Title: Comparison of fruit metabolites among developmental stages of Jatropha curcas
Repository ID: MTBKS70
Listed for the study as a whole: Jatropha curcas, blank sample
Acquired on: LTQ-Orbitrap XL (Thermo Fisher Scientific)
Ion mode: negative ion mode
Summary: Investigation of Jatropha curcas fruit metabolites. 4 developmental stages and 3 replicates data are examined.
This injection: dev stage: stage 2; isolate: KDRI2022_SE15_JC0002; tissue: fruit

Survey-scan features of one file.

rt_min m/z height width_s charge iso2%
5.84 132.946 7.4e5 15 - -
5.84 288.996 6.3e5 10 - -
5.84 341.015 3.0e5 8 - -
5.84 401.057 1.5e5 10 - -
5.84 378.971 1.3e5 7 - -
5.84 656.144 9.9e4 8 - -
5.87 222.025 1.0e6 7 - -
5.87 245.043 8.1e5 15 - -
5.87 208.962 6.9e5 8 - -
5.87 565.047 5.3e5 13 1 -
5.87 322.897 3.9e5 7 - -
5.87 183.036 3.8e5 7 - -
5.87 306.939 3.6e5 7 - -
5.87 419.067 3.5e5 10 - -
5.87 259.981 3.4e5 8 - -
5.87 244.023 2.6e5 10 - -
5.87 284.941 2.6e5 7 - -
5.87 357.958 2.0e5 7 - -
5.87 384.079 1.8e5 13 - -
5.87 343.020 1.6e5 8 - -
5.87 342.067 1.6e5 7 - -
5.87 385.945 1.6e5 7 - -
5.87 483.922 1.5e5 7 - -
5.87 763.190 1.5e5 8 - -
5.87 701.190 1.2e5 8 - -
5.87 442.871 1.1e5 5 - -
5.87 518.983 1.0e5 7 - -
5.90 110.985 9.9e5 8 - -
5.90 178.983 9.7e5 7 - -
5.90 453.064 9.2e5 7 1 -
5.90 235.057 9.0e5 7 - -
5.90 216.939 8.8e5 7 - -
5.90 445.083 6.5e5 7 - -
5.90 200.980 6.3e5 7 - -
5.90 299.025 6.0e5 8 - -
5.90 359.083 4.9e5 8 - -
5.90 224.921 4.4e5 8 - -
5.90 231.895 4.4e5 10 - -
5.90 162.921 2.5e5 7 - -
5.90 257.054 2.5e5 7 - -
5.90 367.064 2.5e5 8 - -
5.90 438.097 2.4e5 7 - -
5.90 156.991 2.3e5 8 - -
5.90 281.015 2.2e5 8 - -
5.90 551.041 2.0e5 7 - -
5.90 134.993 1.8e5 8 - -
5.90 377.963 1.5e5 7 - -
5.90 404.984 1.4e5 7 - -
5.90 291.012 1.2e5 8 - -
5.90 342.984 9.9e4 8 - -
5.93 371.083 8.9e5 15 1 -
5.93 290.064 5.1e5 7 - -
5.93 402.125 3.6e5 7 - -
5.93 329.072 3.4e5 8 - -
5.93 391.064 3.2e5 8 - -
5.93 305.064 2.9e5 8 - -
5.93 283.030 2.6e5 8 - -
5.93 202.941 1.3e5 8 - -
5.93 601.138 1.2e5 8 - -
5.93 575.109 1.1e5 5 - -
5.93 393.061 1.1e5 5 - -
5.95 174.046 8.1e5 7 - -
5.95 356.106 6.5e5 7 - -
5.95 416.109 5.1e5 7 - -
5.95 176.043 4.6e5 7 - -
5.95 338.156 3.9e5 6 - -
5.95 230.061 3.5e5 7 - -
5.95 236.046 3.2e5 7 - -
5.95 408.127 2.8e5 5 - -
5.95 517.140 2.4e5 10 1 -
5.95 275.053 2.3e5 7 - -
5.95 118.051 1.7e5 10 - -
5.95 539.138 1.4e5 8 - -
5.95 578.162 1.0e5 6 - -
5.98 397.093 7.1e5 10 - -
5.98 339.141 2.2e5 6 - -
5.98 285.122 2.1e5 5 - -
5.98 215.038 2.0e5 6 - -
5.98 219.034 1.6e5 11 - -
5.98 430.156 1.5e5 6 - -
5.98 364.137 1.4e5 6 - -
5.98 215.041 1.2e5 8 - -
5.98 215.039 1.1e5 13 - -
5.98 246.065 9.9e4 13 - -
5.98 347.122 9.8e4 6 - -
6.01 418.156 4.4e5 8 - -
6.01 215.036 3.7e5 10 - -
6.01 298.114 2.2e5 14 - -
6.01 471.111 1.7e5 15 - -
6.01 588.166 1.7e5 16 2 -
6.01 426.137 1.6e5 8 - -
6.01 492.193 1.4e5 6 - -
6.01 246.075 1.3e5 10 - -
6.01 217.033 1.2e5 14 - -
6.01 102.056 1.1e5 9 - -
6.01 269.060 1.1e5 18 - -
6.03 764.243 4.2e5 11 1 -
6.03 285.046 2.5e5 15 - -
6.03 764.744 1.9e5 11 2 -
6.03 678.199 1.0e5 13 2 -
6.06 674.211 2.5e5 9 2 -
6.06 258.982 1.7e5 14 - -
6.06 225.048 1.6e5 14 - -
6.06 854.274 9.8e4 8 2 -
6.06 225.080 9.8e4 23 - -
6.09 269.044 4.6e5 14 1 -
6.09 260.980 2.2e5 11 - -
6.09 195.054 1.5e5 11 - -
6.09 269.063 1.4e5 10 - -
6.09 269.038 1.3e5 11 - -
6.09 251.041 1.2e5 11 - -
6.11 255.072 5.1e5 23 - -
6.11 654.245 3.4e5 10 1 -
6.11 562.198 1.7e5 8 - -
6.11 225.075 1.6e5 13 - -
6.11 225.078 1.3e5 24 - -
6.11 269.087 1.1e5 16 - -
6.11 225.038 9.9e4 19 - -
6.14 415.145 5.4e5 10 1 -
6.14 513.122 5.3e5 10 1 -
6.14 451.122 4.4e5 10 1 31
6.14 299.062 3.7e5 24 - -
6.14 580.209 3.6e5 16 1 -
6.14 269.042 3.0e5 18 - -
6.14 589.102 1.7e5 8 - -
6.14 342.140 1.7e5 10 - -
6.14 225.076 1.4e5 18 - -
6.14 225.050 1.3e5 23 - -
6.14 539.182 1.2e5 13 - -
6.14 225.046 1.2e5 13 - -
6.14 611.203 1.1e5 8 - -
6.17 239.077 9.8e5 10 - -
6.17 131.035 6.4e5 21 - -
6.17 653.214 4.0e5 8 1 -
6.17 803.266 3.3e5 8 1 -
6.17 373.098 2.6e5 33 1 -
6.17 364.125 2.4e5 10 1 -
6.17 172.949 2.3e5 13 - -
6.17 321.963 1.8e5 16 - -
6.17 498.134 1.4e5 16 2 -
6.17 444.172 1.3e5 8 - -
6.17 457.119 1.2e5 23 - -
6.17 453.101 1.1e5 18 - -
6.19 149.046 6.0e5 26 - -
6.19 207.060 3.1e5 18 - -
6.19 225.070 2.3e5 18 - -
6.19 419.140 2.2e5 10 - -
6.19 488.161 2.1e5 16 1 -
6.19 487.177 1.4e5 15 - -
6.19 371.119 1.2e5 10 - -
6.19 353.012 1.1e5 13 - -
6.22 209.067 6.2e5 13 1 -
6.22 225.055 3.1e5 21 - -
6.22 515.065 2.9e5 16 1 -
6.22 567.177 2.7e5 13 1 -
6.22 403.019 1.8e5 16 - -
6.22 579.161 1.6e5 8 - -
6.22 165.043 1.5e5 10 - -
6.22 365.085 1.4e5 8 - -
6.22 237.057 1.0e5 8 - -
6.22 757.261 1.0e5 8 - -
6.22 185.022 1.0e5 11 - -
6.25 312.130 7.9e5 10 - -
6.25 618.224 5.0e5 8 1 -
6.25 130.051 3.4e5 8 - -
6.25 132.067 2.0e5 10 - -
6.25 420.091 1.8e5 8 - -
6.25 158.082 1.4e5 8 - -
6.25 349.105 1.1e5 20 - -
6.25 581.191 1.1e5 8 - -
6.25 179.062 1.0e5 23 - -
6.25 473.150 1.0e5 10 - -
6.27 589.161 1.1e6 10 1 -
6.27 405.151 7.6e5 7 - -
6.27 242.051 6.7e5 11 - -
6.27 440.140 5.7e5 7 1 -
6.27 129.019 5.1e5 16 - -
6.27 331.088 4.8e5 8 - -
6.27 197.067 4.7e5 10 - -
6.27 403.109 4.0e5 10 1 -
6.27 582.143 3.7e5 10 1 -
6.27 412.145 3.7e5 10 1 -
6.27 255.035 3.5e5 10 - -
6.27 537.166 3.1e5 20 - -
6.27 924.259 2.7e5 8 1 -
6.27 706.240 2.6e5 11 1 -
6.27 300.048 2.2e5 8 - -
6.27 221.067 2.2e5 15 - -
6.27 514.177 2.0e5 10 - -
6.27 475.130 2.0e5 10 - -
6.27 263.077 1.9e5 11 - -
6.27 208.054 1.7e5 37 - -
6.27 474.146 1.6e5 15 - -
6.27 355.110 1.5e5 8 - -
6.27 233.078 1.4e5 11 - -
6.27 175.047 1.3e5 10 - -
6.27 557.148 1.2e5 11 - -
6.27 323.098 1.2e5 11 - -
6.27 207.014 1.1e5 10 - -
6.27 619.148 1.1e5 13 - -
6.30 886.303 1.0e6 12 1 10
6.30 357.103 3.4e5 16 - -
6.30 425.080 2.8e5 8 - -
6.30 931.276 2.6e5 12 1 -
6.30 517.162 2.6e5 10 - -
6.30 921.292 2.1e5 15 1 -
6.30 551.181 1.8e5 12 1 -
6.30 125.024 1.8e5 20 - -
6.30 327.057 1.7e5 13 - -
6.30 368.119 1.6e5 8 - -
6.30 292.067 1.5e5 8 - -
6.30 1228.419 1.4e5 12 1 -
6.30 575.193 1.2e5 7 - -
6.30 151.061 1.2e5 13 - -
6.30 642.164 1.1e5 8 - -
6.33 354.140 2.4e5 8 - -
6.33 516.192 2.2e5 10 1 -
6.33 401.093 2.0e5 8 - -
6.33 309.023 1.6e5 15 - -
6.33 174.077 1.4e5 7 - -
6.33 697.202 1.3e5 15 - -
6.33 875.324 1.2e5 20 1 -
6.33 324.130 1.2e5 5 - -
6.33 601.137 1.1e5 16 - -
6.33 266.088 1.1e5 8 - -
6.33 167.056 1.0e5 12 - -
6.36 193.035 1.0e6 34 1 -
6.36 439.076 8.8e5 15 1 -
6.36 549.166 6.1e5 18 1 -
6.36 459.135 5.9e5 8 - -
6.36 225.025 4.0e5 8 - -
6.36 565.161 4.0e5 10 1 -
6.36 801.250 4.0e5 8 1 -
6.36 447.135 3.3e5 16 1 -
6.36 471.075 2.4e5 15 1 -
6.36 639.198 2.3e5 8 - -
6.36 593.156 1.7e5 20 - -
6.36 301.077 1.7e5 8 - -
6.36 356.119 1.3e5 8 - -
6.36 338.109 1.2e5 5 - -
6.36 699.219 1.2e5 23 - -
6.36 310.077 1.1e5 7 - -
6.36 1233.426 1.0e5 5 - -
6.38 781.202 7.6e5 15 1 8
6.38 535.151 5.8e5 12 1 -
6.38 271.067 4.6e5 7 - -
6.38 389.129 4.5e5 8 - -
6.38 221.030 3.0e5 20 - -
6.38 343.088 2.7e5 8 - -
6.38 1123.317 2.6e5 8 1 -
6.38 551.146 1.3e5 21 - -
6.38 522.149 1.3e5 7 - -
6.38 253.093 1.1e5 7 - -
6.41 1032.333 6.9e5 20 1 11
6.41 891.282 3.4e5 15 1 -
6.41 474.182 3.2e5 17 1 -
6.41 563.145 3.0e5 15 1 -
6.41 1161.377 2.9e5 7 - -
6.41 813.191 2.3e5 7 1 -
6.41 387.128 1.5e5 17 - -
6.41 1115.334 1.4e5 15 - -
6.41 846.308 1.2e5 8 - -
6.41 641.214 1.2e5 10 - -
6.41 1153.398 1.1e5 7 - -
6.44 951.303 8.2e5 12 1 12
6.44 1241.394 7.4e5 12 2 -
6.44 1070.337 7.3e5 13 - -
6.44 1412.451 5.4e5 12 2 -
6.44 1061.316 4.3e5 15 1 31
6.44 905.189 2.8e5 15 1 -
6.44 1242.898 2.5e5 12 1 -
6.44 1245.383 2.4e5 12 1 -
6.44 899.279 2.3e5 13 2 -
6.44 1074.326 2.3e5 13 2 -
6.44 903.265 2.0e5 15 2 -
6.44 1071.841 1.9e5 12 - -
6.44 1416.941 1.8e5 13 - -
6.44 816.297 1.5e5 8 - -
6.44 1417.443 1.4e5 8 - -
6.44 440.928 1.4e5 21 - -
6.44 1293.418 1.4e5 12 1 -
6.44 341.100 1.4e5 7 - -
6.44 729.268 1.1e5 12 - -
6.47 387.105 3.2e5 13 - -
6.47 729.253 2.6e5 10 1 -
6.47 378.089 2.5e5 23 - -
6.47 387.103 1.9e5 18 - -
6.50 379.082 5.9e5 23 - -
6.50 404.104 4.7e5 12 1 -
6.50 732.207 2.5e5 12 2 -
6.50 565.071 2.0e5 12 - -
6.50 341.101 1.4e5 8 - -
6.52 1070.839 7.5e5 12 - -
6.52 683.205 5.8e5 10 - -
6.52 903.193 4.9e5 13 1 -
6.52 1242.397 4.6e5 12 1 -
6.52 531.156 2.2e5 10 1 -
6.52 341.092 1.7e5 9 - -
6.52 1416.439 1.6e5 12 - -
6.52 359.083 1.0e5 7 - -
6.55 1245.883 2.2e5 13 - -
6.55 830.314 1.8e5 6 - -
6.55 341.095 1.3e5 17 - -
6.55 371.083 1.3e5 8 - -
6.55 488.197 1.2e5 6 - -
6.55 1100.350 1.2e5 6 2 -
6.55 1272.407 1.1e5 6 - -
6.55 189.040 1.1e5 10 - -
6.55 1442.462 9.8e4 5 - -
6.58 701.234 6.4e5 6 - -
6.58 313.041 4.2e5 8 - -
6.58 655.229 2.2e5 6 - -
6.58 896.738 1.9e5 6 2 -
6.58 327.093 1.8e5 9 - -
6.58 725.681 1.7e5 5 - -
6.58 1067.795 1.6e5 11 2 -
6.58 1374.448 1.3e5 16 - -
6.58 572.154 1.1e5 9 - -
6.58 1238.852 1.0e5 11 - -
6.60 383.083 5.6e5 6 1 -
6.60 1275.407 5.2e5 8 1 -
6.60 1217.402 4.1e5 9 1 15
6.60 403.109 3.0e5 8 - -
6.60 411.025 2.8e5 23 1 -
6.60 533.154 2.5e5 12 - -
6.60 313.113 2.2e5 6 - -
6.60 781.186 1.8e5 8 - -
6.60 459.135 1.7e5 9 - -
6.60 545.219 1.7e5 8 - -
6.60 1110.253 1.7e5 8 1 -
6.60 341.072 1.7e5 6 - -
6.60 429.124 1.1e5 15 - -
6.63 768.137 9.2e5 11 1 -
6.63 847.292 4.8e5 7 1 -
6.63 412.145 4.5e5 11 1 -
6.63 783.240 4.3e5 7 1 -
6.63 518.117 1.7e5 9 - -
6.63 905.297 1.7e5 6 - -
6.63 395.166 1.1e5 7 - -
6.65 1037.339 7.4e5 7 1 12
6.65 1095.344 1.8e5 7 - -
6.65 1105.305 1.5e5 9 1 -
6.68 237.061 7.4e5 15 1 -
6.68 867.227 3.8e5 7 1 -
6.68 384.131 1.8e5 10 - -
6.68 1199.391 1.1e5 6 - -
6.70 289.033 8.5e5 13 1 -
6.70 525.112 5.9e5 7 1 -
6.70 297.082 5.0e5 10 1 -
6.70 763.190 4.8e5 10 1 -
6.70 289.023 4.7e5 12 - -
6.70 481.096 2.4e5 12 - -
6.70 777.277 1.7e5 7 - -
6.70 127.040 1.5e5 9 - -
6.70 369.104 1.5e5 15 - -
6.70 533.191 1.4e5 12 - -
6.70 533.149 1.3e5 15 - -
6.70 578.193 1.2e5 10 - -
6.70 366.104 1.1e5 10 - -
6.73 1021.382 1.6e5 18 1 -
6.73 236.077 1.6e5 12 - -
6.73 428.140 1.3e5 10 - -
6.73 618.085 1.2e5 12 - -
6.73 192.056 1.2e5 12 - -
6.73 174.041 1.2e5 13 - -
6.73 405.101 1.2e5 13 - -
6.73 493.177 1.2e5 7 - -
6.75 336.093 3.5e5 9 1 -
6.75 1012.334 2.5e5 7 1 -
6.75 409.075 2.4e5 9 - -
6.75 191.070 1.8e5 10 - -
6.75 832.271 1.8e5 8 - -
6.75 642.224 1.3e5 8 - -
6.75 900.237 9.9e4 8 - -
6.78 191.059 1.0e6 17 - -
6.78 508.166 5.8e5 8 - -
6.78 316.103 5.7e5 8 - -
6.78 112.988 4.0e5 8 - -
6.78 105.019 3.8e5 15 - -
6.78 807.266 3.8e5 6 - -
6.78 658.219 3.1e5 6 - -
6.78 558.122 2.2e5 8 - -
6.78 415.097 9.8e4 11 - -
6.80 191.051 3.8e5 13 - -
6.80 397.098 3.2e5 13 1 -
6.80 552.156 3.1e5 8 - -
6.80 395.082 2.1e5 15 1 -
6.80 418.098 2.1e5 6 - -
6.80 677.213 1.4e5 9 - -
6.80 234.007 1.3e5 8 - -
6.80 563.068 1.1e5 9 - -
6.80 426.070 1.1e5 8 - -
6.80 179.052 1.1e5 14 - -
6.80 568.151 1.1e5 8 - -
6.83 182.046 1.0e6 8 1 -
6.83 540.165 5.9e5 14 1 -
6.83 394.135 2.9e5 10 1 -
6.83 226.035 2.9e5 10 - -
6.83 860.266 2.3e5 8 - -
6.83 524.161 2.2e5 8 - -
